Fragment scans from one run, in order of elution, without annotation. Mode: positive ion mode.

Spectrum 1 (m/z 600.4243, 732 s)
221.154   1.00, 165.090   0.34, 203.143   0.29, 145.100   0.20, 440.294   0.19,
181.122   0.18, 340.239   0.17, 157.101   0.15, 299.197   0.13, 163.111   0.12,
287.200   0.11, 222.158   0.11, 159.116   0.10, 135.078   0.09, 313.214   0.09,
365.250   0.09, 286.190   0.09, 211.145   0.08

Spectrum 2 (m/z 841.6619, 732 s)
483.345   1.00, 482.337   0.88, 484.343   0.24, 227.104   0.10, 319.253   0.10,
381.295   0.08, 186.065   0.08, 481.324   0.07, 483.259   0.07, 485.361   0.06,
484.288   0.04, 703.380   0.04, 485.319   0.04, 839.617   0.04, 341.010   0.04,
319.203   0.04, 189.021   0.04, 803.595   0.04

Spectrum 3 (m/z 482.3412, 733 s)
482.335   1.00, 319.259   0.46, 320.264   0.13, 187.072   0.12, 186.062   0.08,
227.104   0.05, 165.093   0.03, 359.251   0.02, 245.115   0.02, 317.233   0.02,
188.083   0.02, 228.229   0.02, 233.028   0.01, 479.328   0.01, 166.092   0.01,
159.017   0.01, 110.108   0.01, 300.937   0.01

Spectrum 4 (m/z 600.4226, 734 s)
221.153   1.00, 165.091   0.61, 203.143   0.28, 222.156   0.18, 287.201   0.16,
247.168   0.16, 340.240   0.15, 181.121   0.15, 145.100   0.14, 163.111   0.13,
147.079   0.10, 440.293   0.10, 185.132   0.10, 211.147   0.10, 299.200   0.09,
157.100   0.09, 352.238   0.08, 171.115   0.08

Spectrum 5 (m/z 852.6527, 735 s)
482.337   1.00, 483.341   0.26, 393.299   0.16, 319.263   0.15, 481.362   0.11,
484.337   0.08, 394.304   0.08, 481.324   0.06, 165.091   0.06, 485.340   0.05,
482.232   0.05, 393.244   0.04, 131.072   0.04, 849.572   0.04, 186.070   0.04,
236.241   0.04, 527.277   0.03, 297.782   0.03

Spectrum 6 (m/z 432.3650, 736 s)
151.075   1.00, 414.349   0.58, 191.106   0.25, 150.065   0.21, 415.352   0.15,
152.080   0.13, 189.089   0.05, 205.124   0.05, 192.111   0.05, 122.071   0.04,
107.047   0.04, 190.096   0.03, 416.358   0.03, 177.089   0.03, 135.078   0.03,
164.083   0.03, 138.065   0.03, 120.080   0.02

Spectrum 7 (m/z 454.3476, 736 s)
454.341   1.00, 172.047   0.15, 305.280   0.11, 213.091   0.07, 200.197   0.05,
121.105   0.03, 175.153   0.03

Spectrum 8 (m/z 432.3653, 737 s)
151.075   1.00, 414.349   0.55, 191.106   0.33, 150.068   0.24, 152.080   0.15,
415.353   0.14, 175.076   0.04, 192.110   0.04, 177.090   0.04, 189.089   0.03,
205.120   0.03, 164.084   0.03, 123.081   0.02

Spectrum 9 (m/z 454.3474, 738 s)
454.342   1.00, 172.050   0.26, 305.282   0.21, 213.084   0.08, 173.051   0.04,
306.284   0.04, 151.074   0.03, 214.100   0.03, 227.198   0.02, 283.267   0.02,
191.102   0.02, 200.199   0.02, 209.086   0.02, 171.012   0.01, 174.063   0.01,
135.118   0.01, 439.327   0.01, 103.057   0.01

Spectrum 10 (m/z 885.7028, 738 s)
454.341   1.00, 455.345   0.33, 456.348   0.05

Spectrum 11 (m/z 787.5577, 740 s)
787.547   1.00, 184.073   0.39, 395.256   0.06, 415.281   0.04, 524.503   0.03,
357.282   0.03, 525.513   0.03, 397.271   0.02, 185.075   0.02, 125.000   0.02,
771.546   0.01, 396.259   0.01, 455.346   0.01, 358.282   0.01, 454.342   0.01,
398.263   0.01, 356.261   0.01, 374.282   0.01

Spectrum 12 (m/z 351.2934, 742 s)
351.290   1.00, 179.142   0.50, 333.275   0.24, 109.067   0.21, 107.084   0.20,
167.143   0.18, 149.133   0.11, 81.068   0.11, 305.286   0.09, 123.081   0.09,
263.193   0.08, 191.178   0.08, 181.153   0.07, 349.281   0.07, 163.145   0.07,
193.155   0.07, 233.224   0.07, 334.284   0.07

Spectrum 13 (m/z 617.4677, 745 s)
617.461   1.00, 540.010   0.32, 558.017   0.29, 477.993   0.16, 415.971   0.14,
475.996   0.13, 455.982   0.10, 615.443   0.09, 393.969   0.09, 615.492   0.07,
373.968   0.07, 413.982   0.06, 614.444   0.06, 457.979   0.06, 221.154   0.06,
267.943   0.05, 351.954   0.04, 478.969   0.04

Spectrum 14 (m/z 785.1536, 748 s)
184.073   1.00, 785.148   0.15, 524.504   0.11, 185.075   0.05, 525.507   0.04

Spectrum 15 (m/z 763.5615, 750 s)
355.263   1.00, 184.072   0.89, 357.280   0.37, 337.248   0.30, 356.268   0.28,
309.256   0.27, 373.274   0.25, 185.076   0.18, 727.528   0.12, 310.259   0.09,
215.177   0.08, 186.080   0.07, 374.277   0.07, 319.234   0.06, 728.524   0.06,
338.253   0.06, 745.542   0.06, 339.267   0.06

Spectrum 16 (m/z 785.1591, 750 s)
184.073   1.00, 524.505   0.09, 525.510   0.07, 185.074   0.05, 86.096   0.03

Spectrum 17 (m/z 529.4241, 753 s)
527.430   1.00, 527.341   0.25, 144.081   0.23, 165.092   0.20, 172.093   0.20,
180.001   0.19, 277.071   0.19, 512.423   0.17

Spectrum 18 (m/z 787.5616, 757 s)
184.072   1.00, 524.505   0.15, 185.078   0.06, 525.506   0.05, 413.262   0.04,
312.292   0.03, 124.995   0.02

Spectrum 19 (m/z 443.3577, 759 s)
165.090   1.00, 164.082   0.27, 205.125   0.26, 441.359   0.17, 203.106   0.15,
163.113   0.14, 166.094   0.14, 149.098   0.13, 161.131   0.11, 191.107   0.10,
109.101   0.10, 149.131   0.10, 135.118   0.08, 151.075   0.08, 203.143   0.08,
426.343   0.08, 190.091   0.07, 177.092   0.06

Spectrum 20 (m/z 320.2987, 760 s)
320.294   1.00, 112.074   0.17, 292.304   0.11, 95.084   0.11, 161.131   0.08,
235.197   0.07, 293.303   0.07, 86.096   0.06, 138.089   0.06, 179.129   0.06,
81.064   0.06, 166.121   0.06, 265.115   0.05

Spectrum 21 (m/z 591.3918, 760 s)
206.063   1.00, 470.344   0.66, 307.073   0.49, 142.939   0.47, 204.049   0.32,
471.348   0.28, 308.079   0.19, 207.063   0.15, 573.387   0.10, 208.063   0.10,
218.071   0.09, 589.450   0.06, 472.343   0.05, 277.216   0.05, 199.149   0.05,
250.055   0.05, 470.259   0.04, 221.151   0.04

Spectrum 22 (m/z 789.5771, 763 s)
184.073   1.00, 185.075   0.11, 397.270   0.08, 164.919   0.04, 415.266   0.03,
163.147   0.03, 186.076   0.03, 147.111   0.03, 250.202   0.02

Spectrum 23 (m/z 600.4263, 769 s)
221.154   1.00, 165.091   0.50, 203.143   0.38, 157.098   0.26, 197.134   0.24,
222.154   0.24, 119.085   0.23, 340.239   0.23, 352.240   0.19, 181.123   0.19,
135.080   0.19, 147.079   0.16, 219.136   0.16, 183.119   0.16, 287.204   0.15,
159.114   0.15, 211.148   0.14, 121.101   0.14

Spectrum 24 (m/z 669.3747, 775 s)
306.279   1.00, 307.281   0.21, 286.026   0.17, 318.049   0.12, 364.095   0.06,
622.033   0.05, 496.469   0.05, 346.084   0.03, 308.284   0.03, 319.064   0.03,
288.027   0.03, 366.094   0.03, 320.055   0.03, 623.027   0.02, 348.087   0.02,
407.143   0.02

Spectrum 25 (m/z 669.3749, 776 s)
306.280   1.00, 307.283   0.26, 286.026   0.20, 318.055   0.17, 364.095   0.10,
288.025   0.08, 346.084   0.07, 622.028   0.04, 287.025   0.04, 319.060   0.04,
320.045   0.04, 496.468   0.03, 308.292   0.03, 366.092   0.02, 365.106   0.02,
407.141   0.02, 347.095   0.02

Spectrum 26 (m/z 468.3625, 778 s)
305.281   1.00, 186.062   0.92, 165.088   0.45, 306.291   0.24, 187.069   0.22,
204.077   0.21, 209.013   0.18, 179.069   0.16, 251.116   0.16, 161.130   0.15,
175.137   0.15, 352.319   0.15

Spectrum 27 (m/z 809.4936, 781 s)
303.171   1.00, 180.102   0.83, 184.073   0.69, 501.311   0.21, 304.173   0.18,
666.392   0.17, 489.311   0.17, 586.287   0.17, 462.201   0.16, 791.474   0.15,
181.107   0.14, 285.122   0.12, 667.400   0.12, 502.301   0.09, 487.296   0.09,
468.360   0.09, 461.185   0.07, 297.132   0.07

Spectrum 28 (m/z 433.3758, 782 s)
151.075   1.00, 165.090   0.69, 191.106   0.62, 166.095   0.34, 205.120   0.24,
152.079   0.10, 177.095   0.08, 123.080   0.08, 137.096   0.07, 167.096   0.07,
135.079   0.06, 206.131   0.05, 95.088   0.05, 180.113   0.04, 175.075   0.04,
150.100   0.04, 163.072   0.03, 192.106   0.03

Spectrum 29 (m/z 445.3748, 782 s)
165.090   1.00, 164.084   0.19, 428.365   0.19, 205.122   0.16, 177.090   0.11,
166.095   0.09, 203.105   0.09, 191.106   0.09, 149.094   0.08, 429.369   0.07,
231.137   0.05, 136.087   0.05, 189.090   0.05, 189.129   0.04, 163.115   0.04,
137.094   0.04, 179.105   0.03, 187.112   0.03

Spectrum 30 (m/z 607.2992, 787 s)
607.291   1.00, 547.270   0.32, 548.275   0.09, 605.461   0.04, 519.267   0.04,
460.232   0.04, 461.236   0.03, 341.238   0.03, 473.236   0.02, 505.222   0.02,
516.240   0.02, 515.245   0.02, 579.271   0.02, 281.171   0.02, 605.400   0.02,
492.241   0.02, 459.218   0.02, 363.169   0.02

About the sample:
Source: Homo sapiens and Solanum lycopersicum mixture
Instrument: maXis
Serum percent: 0
Material: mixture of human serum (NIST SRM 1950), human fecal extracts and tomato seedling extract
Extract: 70/30 methanol/water, SPE Oasis HLB
Data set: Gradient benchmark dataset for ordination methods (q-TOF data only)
